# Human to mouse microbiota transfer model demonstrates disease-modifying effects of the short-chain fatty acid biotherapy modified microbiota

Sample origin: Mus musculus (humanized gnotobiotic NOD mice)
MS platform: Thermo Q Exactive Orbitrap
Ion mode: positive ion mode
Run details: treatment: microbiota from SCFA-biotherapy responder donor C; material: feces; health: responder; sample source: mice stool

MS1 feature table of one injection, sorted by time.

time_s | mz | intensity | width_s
460 | 270.1336 | 4.8e6 | 23
460 | 341.1701 | 4.1e6 | 13
460 | 292.1176 | 3.5e6 | 11
460 | 174.1130 | 3.4e6 | 10
460 | 549.2920 | 3.2e6 | 5
460 | 262.1075 | 3.0e6 | 11
460 | 435.2250 | 2.7e6 | 6
460 | 186.1131 | 2.7e6 | 26
460 | 343.1294 | 2.4e6 | 10
460 | 349.1759 | 2.1e6 | 7
460 | 409.1646 | 2.0e6 | 11
460 | 395.1813 | 2.0e6 | 12
460 | 368.1341 | 1.7e6 | 20
460 | 261.1237 | 1.5e6 | 13
460 | 506.1948 | 1.3e6 | 8
460 | 275.1391 | 1.3e6 | 10
460 | 335.1816 | 1.3e6 | 9
461 | 271.1906 | 4.3e6 | 7
461 | 248.0924 | 4.1e6 | 9
461 | 334.1641 | 3.8e6 | 9
461 | 452.2409 | 3.6e6 | 10
461 | 228.1600 | 3.0e6 | 10
461 | 252.1233 | 2.9e6 | 16
461 | 278.1021 | 2.4e6 | 20
461 | 321.2175 | 2.4e6 | 11
461 | 309.1800 | 2.3e6 | 13
461 | 127.0869 | 2.1e6 | 10
461 | 616.2842 | 2.1e6 | 8
461 | 190.0505 | 2.0e6 | 9
461 | 266.0662 | 1.8e6 | 4
461 | 200.1288 | 1.8e6 | 24
461 | 394.1971 | 1.6e6 | 39
461 | 269.1752 | 1.4e6 | 9
462 | 222.0767 | 5.5e6 | 8
462 | 233.1498 | 4.4e6 | 15
462 | 301.1036 | 4.2e6 | 5
462 | 223.1698 | 4.0e6 | 7
462 | 284.1260 | 3.7e6 | 11
462 | 228.0694 | 3.5e6 | 8
462 | 133.1014 | 2.6e6 | 5
462 | 269.0663 | 2.5e6 | 7
462 | 232.1548 | 2.0e6 | 23
462 | 293.1134 | 2.0e6 | 18
462 | 258.1237 | 1.6e6 | 5
462 | 324.1077 | 1.6e6 | 32
462 | 350.1737 | 1.3e6 | 5
462 | 289.2937 | 1.3e6 | 14
462 | 279.0980 | 1.3e6 | 8
462 | 437.1932 | 1.1e6 | 18
462 | 240.0984 | 1.1e6 | 11
463 | 216.1236 | 4.9e6 | 21
463 | 284.1119 | 3.9e6 | 25
463 | 263.1031 | 2.5e6 | 9
463 | 230.1392 | 2.5e6 | 24
463 | 216.1025 | 1.8e6 | 7
463 | 355.1506 | 1.7e6 | 68
463 | 325.1038 | 1.6e6 | 5
463 | 297.1091 | 1.6e6 | 27
463 | 291.1461 | 1.5e6 | 12
463 | 289.1185 | 1.4e6 | 23
463 | 329.1710 | 1.3e6 | 22
463 | 178.0871 | 1.3e6 | 12
463 | 280.0819 | 1.1e6 | 20
463 | 225.0764 | 1.1e6 | 25
463 | 255.1588 | 1.0e6 | 16
464 | 415.1292 | 3.3e6 | 8
464 | 373.2739 | 3.0e6 | 12
464 | 364.2236 | 2.8e6 | 14
464 | 355.2629 | 1.6e6 | 8
464 | 201.0764 | 1.5e6 | 15
464 | 98.0602 | 1.3e6 | 6
464 | 118.0865 | 1.1e6 | 5
465 | 385.2135 | 3.3e6 | 14
465 | 295.0794 | 3.2e6 | 10
465 | 264.1090 | 2.4e6 | 12
465 | 248.1497 | 2.2e6 | 33
465 | 278.1138 | 1.9e6 | 5
465 | 195.1134 | 1.6e6 | 14
465 | 215.0556 | 1.3e6 | 6
465 | 219.0970 | 1.2e6 | 5
465 | 231.1342 | 5.7e6 | 18
465 | 266.1025 | 5.0e6 | 27
465 | 226.1191 | 3.0e6 | 16
465 | 345.1117 | 2.0e6 | 14
465 | 277.1284 | 1.7e6 | 7
465 | 339.1070 | 1.6e6 | 9
465 | 358.1492 | 1.5e6 | 63
465 | 125.0712 | 1.1e6 | 14
465 | 230.1586 | 1.0e6 | 13
466 | 290.1027 | 3.3e6 | 14
466 | 195.0658 | 2.0e6 | 12
466 | 162.0553 | 2.0e6 | 8
466 | 120.0446 | 1.9e6 | 8
466 | 369.1771 | 1.8e6 | 24
466 | 449.1937 | 1.1e6 | 8
467 | 296.1126 | 5.5e6 | 63
467 | 152.0709 | 2.5e6 | 14
467 | 175.1528 | 1.3e6 | 6
467 | 421.2080 | 1.1e6 | 8
467 | 249.0878 | 1.0e6 | 14
